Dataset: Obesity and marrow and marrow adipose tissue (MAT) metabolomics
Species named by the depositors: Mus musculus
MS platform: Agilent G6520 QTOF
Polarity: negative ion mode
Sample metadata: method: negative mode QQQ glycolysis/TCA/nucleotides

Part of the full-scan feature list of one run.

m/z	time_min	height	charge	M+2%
579.258	2.25	7.1e3	1	-
633.288	2.25	6.9e3	1	-
459.187	2.25	6.8e3	-	-
505.220	2.25	6.5e3	1	49
647.284	2.25	6.2e3	-	-
475.196	2.25	6.2e3	-	-
589.254	2.25	5.9e3	1	-
653.295	2.25	5.6e3	1	-
707.328	2.25	5.5e3	1	76
477.208	2.25	5.5e3	1	-
605.267	2.25	5.1e3	1	-
531.229	2.25	5.1e3	1	-
489.213	2.25	5.0e3	-	-
463.196	2.25	5.0e3	-	-
705.320	2.25	5.0e3	-	-
343.119	2.25	4.9e3	-	-
401.160	2.25	4.8e3	1	-
419.176	2.25	4.5e3	-	-
403.170	2.25	4.4e3	-	-
721.324	2.25	4.3e3	1	-
693.313	2.25	3.9e3	-	-
727.339	2.25	3.8e3	-	-
611.278	2.25	3.8e3	-	-
677.311	2.25	3.7e3	-	-
763.353	2.25	3.6e3	-	-
539.259	2.25	3.6e3	-	-
739.335	2.25	3.4e3	1	-
711.331	2.25	3.3e3	-	-
551.247	2.25	3.2e3	-	-
703.324	2.25	3.2e3	-	-
421.186	2.25	2.9e3	-	-
287.062	2.25	2.9e3	-	-
719.329	2.25	2.9e3	-	-
751.353	2.25	2.6e3	-	-
697.334	2.25	2.6e3	-	-
795.366	2.25	2.6e3	1	-
777.360	2.25	2.3e3	-	-
755.352	2.25	2.2e3	-	-
349.116	2.25	2.2e3	-	-
699.332	2.25	2.1e3	-	-
